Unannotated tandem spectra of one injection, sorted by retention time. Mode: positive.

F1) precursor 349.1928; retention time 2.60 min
M/Z & Rel. Int. \\
119.0621 & 64 \\
131.0628 & 70 \\
143.0649 & 76 \\
145.0798 & 100 \\
157.0815 & 92 \\
159.0970 & 64 \\
169.0824 & 80 \\
171.0983 & 63 \\
183.0979 & 60 \\
209.1156 & 76 \\

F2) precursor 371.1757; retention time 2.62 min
M/Z & Rel. Int. \\
247.9157 & 6 \\
313.1294 & 19 \\
325.1311 & 88 \\
326.1344 & 19 \\
339.1500 & 16 \\
355.1780 & 9 \\
356.2526 & 6 \\
369.1624 & 13 \\
369.1937 & 10 \\
371.1753 & 100 \\

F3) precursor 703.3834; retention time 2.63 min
M/Z & Rel. Int. \\
353.1641 & 8 \\
355.1802 & 100 \\
356.1835 & 20 \\
357.1947 & 20 \\
359.2097 & 7 \\
369.1587 & 17 \\
370.1641 & 6 \\
371.1749 & 15 \\
373.1902 & 11 \\
387.1704 & 6 \\

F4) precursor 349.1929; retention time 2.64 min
M/Z & Rel. Int. \\
91.0274 & 60 \\
105.0448 & 85 \\
119.0611 & 91 \\
135.0576 & 100 \\
145.0803 & 86 \\
147.0589 & 61 \\
157.0802 & 60 \\
159.0964 & 58 \\
169.0829 & 58 \\
171.0980 & 67 \\

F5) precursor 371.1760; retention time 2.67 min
M/Z & Rel. Int. \\
313.1309 & 100 \\
314.1346 & 15 \\
315.1406 & 2 \\
325.1309 & 36 \\
326.1346 & 4 \\
339.1491 & 4 \\
353.1661 & 2 \\
354.1706 & 1 \\
369.1602 & 3 \\
371.1759 & 61 \\

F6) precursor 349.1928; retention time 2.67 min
M/Z & Rel. Int. \\
105.0442 & 75 \\
119.0622 & 70 \\
131.0624 & 66 \\
135.0580 & 53 \\
143.0637 & 74 \\
145.0796 & 92 \\
157.0807 & 100 \\
181.0828 & 56 \\
195.0995 & 62 \\
209.1174 & 88 \\

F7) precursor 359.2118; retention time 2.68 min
M/Z & Rel. Int. \\
105.0429 & 9 \\
119.0610 & 9 \\
133.0796 & 10 \\
145.0804 & 12 \\
147.0959 & 10 \\
157.0815 & 13 \\
171.0998 & 8 \\
357.1559 & 18 \\
357.1948 & 44 \\
359.2113 & 100 \\

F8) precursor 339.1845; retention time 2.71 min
M/Z & Rel. Int. \\
93.0400 & 12 \\
95.0209 & 8 \\
105.0452 & 14 \\
119.0612 & 14 \\
125.0737 & 10 \\
145.0793 & 13 \\
147.0585 & 9 \\
159.0965 & 11 \\
187.1292 & 9 \\
339.1843 & 100 \\

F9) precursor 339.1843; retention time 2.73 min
M/Z & Rel. Int. \\
93.0413 & 8 \\
107.0605 & 10 \\
119.0622 & 11 \\
123.0589 & 10 \\
133.0776 & 8 \\
137.0759 & 7 \\
147.0951 & 13 \\
175.0895 & 10 \\
337.1794 & 7 \\
339.1843 & 100 \\

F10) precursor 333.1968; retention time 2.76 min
M/Z & Rel. Int. \\
105.0438 & 96 \\
119.0608 & 96 \\
133.0787 & 100 \\
145.0798 & 92 \\
149.0751 & 88 \\
157.0813 & 83 \\
159.0966 & 72 \\
161.0777 & 76 \\
171.0985 & 86 \\
175.0925 & 74 \\

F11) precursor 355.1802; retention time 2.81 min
M/Z & Rel. Int. \\
79.0236 & 6 \\
119.0630 & 6 \\
121.0765 & 8 \\
129.0475 & 7 \\
133.0798 & 8 \\
135.0579 & 6 \\
145.0802 & 7 \\
175.0955 & 6 \\
353.1660 & 11 \\
355.1804 & 100 \\

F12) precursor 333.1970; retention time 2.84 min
M/Z & Rel. Int. \\
105.0445 & 71 \\
119.0610 & 88 \\
121.0775 & 70 \\
131.0629 & 69 \\
133.0787 & 78 \\
135.0582 & 100 \\
149.0748 & 93 \\
157.0808 & 68 \\
159.0969 & 68 \\
161.0762 & 69 \\

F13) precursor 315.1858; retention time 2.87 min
M/Z & Rel. Int. \\
105.0433 & 65 \\
119.0613 & 100 \\
131.0633 & 57 \\
133.0783 & 80 \\
135.0575 & 55 \\
145.0806 & 75 \\
157.0810 & 60 \\
159.0973 & 66 \\
161.0762 & 79 \\
171.0962 & 55 \\

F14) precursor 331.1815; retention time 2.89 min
M/Z & Rel. Int. \\
105.0449 & 84 \\
107.0601 & 69 \\
119.0618 & 100 \\
131.0623 & 69 \\
145.0792 & 82 \\
149.0748 & 80 \\
157.0816 & 90 \\
159.0967 & 76 \\
161.0754 & 79 \\
169.0830 & 79 \\

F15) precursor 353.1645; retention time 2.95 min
M/Z & Rel. Int. \\
105.0437 & 10 \\
107.0603 & 12 \\
119.0611 & 14 \\
131.0628 & 10 \\
147.0940 & 10 \\
149.0764 & 14 \\
159.0969 & 11 \\
161.0761 & 13 \\
171.0969 & 11 \\
353.1641 & 100 \\

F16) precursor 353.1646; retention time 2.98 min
M/Z & Rel. Int. \\
119.0614 & 13 \\
121.0771 & 16 \\
133.0786 & 12 \\
137.0377 & 11 \\
145.0791 & 15 \\
149.0763 & 14 \\
159.0984 & 12 \\
165.0713 & 11 \\
171.0982 & 11 \\
353.1643 & 100 \\

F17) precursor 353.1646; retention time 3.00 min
M/Z & Rel. Int. \\
91.0279 & 12 \\
93.0440 & 15 \\
95.0588 & 14 \\
107.0603 & 17 \\
133.0791 & 20 \\
143.0646 & 16 \\
145.0782 & 14 \\
159.0958 & 15 \\
173.1137 & 17 \\
353.1639 & 100 \\

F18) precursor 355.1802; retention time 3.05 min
M/Z & Rel. Int. \\
105.0418 & 5 \\
133.0804 & 5 \\
135.0609 & 4 \\
143.0660 & 4 \\
147.0964 & 5 \\
157.0823 & 4 \\
269.0966 & 4 \\
337.1730 & 5 \\
353.1648 & 7 \\
355.1795 & 100 \\

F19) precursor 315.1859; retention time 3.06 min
M/Z & Rel. Int. \\
105.0442 & 11 \\
107.0613 & 10 \\
133.0789 & 14 \\
143.0630 & 9 \\
145.0792 & 17 \\
157.0820 & 13 \\
159.0962 & 11 \\
161.0764 & 10 \\
282.2320 & 100 \\
283.2355 & 22 \\

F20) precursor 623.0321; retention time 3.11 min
M/Z & Rel. Int. \\
393.9649 & 17 \\
413.9710 & 10 \\
415.9676 & 11 \\
455.9833 & 13 \\
475.9904 & 16 \\
477.9866 & 27 \\
540.0046 & 84 \\
541.0063 & 9 \\
558.0157 & 26 \\
623.0324 & 100 \\

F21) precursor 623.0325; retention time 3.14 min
M/Z & Rel. Int. \\
331.9458 & 10 \\
393.9648 & 16 \\
413.9706 & 11 \\
415.9666 & 11 \\
455.9835 & 16 \\
475.9908 & 18 \\
477.9855 & 30 \\
540.0042 & 83 \\
558.0161 & 27 \\
623.0311 & 100 \\

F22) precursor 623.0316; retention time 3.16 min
M/Z & Rel. Int. \\
393.9644 & 19 \\
413.9714 & 12 \\
415.9671 & 11 \\
455.9833 & 17 \\
475.9904 & 18 \\
477.9856 & 34 \\
540.0040 & 84 \\
541.0079 & 10 \\
558.0148 & 25 \\
623.0315 & 100 \\

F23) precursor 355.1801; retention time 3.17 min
M/Z & Rel. Int. \\
95.0588 & 7 \\
109.0403 & 5 \\
133.0770 & 5 \\
143.0637 & 6 \\
157.0797 & 5 \\
159.0577 & 4 \\
159.0968 & 6 \\
339.1826 & 5 \\
353.1646 & 33 \\
355.1806 & 100 \\

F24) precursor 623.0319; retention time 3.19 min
M/Z & Rel. Int. \\
331.9447 & 9 \\
393.9655 & 18 \\
413.9715 & 11 \\
415.9679 & 12 \\
455.9837 & 15 \\
475.9908 & 19 \\
477.9857 & 32 \\
540.0048 & 83 \\
558.0156 & 28 \\
623.0309 & 100 \\

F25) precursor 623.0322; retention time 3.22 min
M/Z & Rel. Int. \\
393.9650 & 18 \\
413.9714 & 10 \\
415.9655 & 10 \\
455.9837 & 14 \\
475.9890 & 17 \\
477.9858 & 30 \\
540.0046 & 81 \\
541.0078 & 9 \\
558.0151 & 26 \\
623.0312 & 100 \\

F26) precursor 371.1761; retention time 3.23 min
M/Z & Rel. Int. \\
119.0598 & 5 \\
135.0582 & 5 \\
233.1356 & 9 \\
287.1140 & 6 \\
325.1361 & 5 \\
327.1810 & 6 \\
343.1881 & 5 \\
355.1796 & 20 \\
369.1589 & 69 \\
371.1758 & 100 \\

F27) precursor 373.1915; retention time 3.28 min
M/Z & Rel. Int. \\
105.0434 & 5 \\
119.0605 & 5 \\
131.0616 & 4 \\
133.0784 & 6 \\
145.0786 & 5 \\
159.0959 & 4 \\
161.0759 & 4 \\
355.1781 & 8 \\
371.1762 & 42 \\
373.1917 & 100 \\

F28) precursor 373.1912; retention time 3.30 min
M/Z & Rel. Int. \\
105.0440 & 5 \\
107.0598 & 4 \\
119.0618 & 3 \\
147.0604 & 4 \\
157.0797 & 3 \\
161.0758 & 6 \\
171.0973 & 5 \\
355.1756 & 9 \\
371.1750 & 100 \\
373.1902 & 64 \\

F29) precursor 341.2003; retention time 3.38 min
M/Z & Rel. Int. \\
119.0628 & 6 \\
121.0780 & 3 \\
143.0654 & 4 \\
145.0816 & 3 \\
147.0937 & 4 \\
155.0651 & 3 \\
159.0953 & 8 \\
171.0969 & 3 \\
339.1824 & 13 \\
341.1985 & 100 \\

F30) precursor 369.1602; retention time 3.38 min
M/Z & Rel. Int. \\
93.0437 & 6 \\
121.0777 & 6 \\
133.0799 & 4 \\
139.0532 & 7 \\
149.0747 & 4 \\
153.0343 & 6 \\
167.0491 & 4 \\
187.0941 & 4 \\
188.0265 & 4 \\
369.1598 & 100 \\

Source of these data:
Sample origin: Sarcophyton glaucum
Acquired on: maXis
Method: C18 reverse phase, ESI positive, maXis
Setting: marine, 5-30 m depth
Material: soft coral, dried
Extract: dichloromethane-methanol (1:1)
Title: Indonesian Marine Soft Coral in Sabang Island 2020
Tags: Diterpenoid, Cembrane, Sabang Island
MassIVE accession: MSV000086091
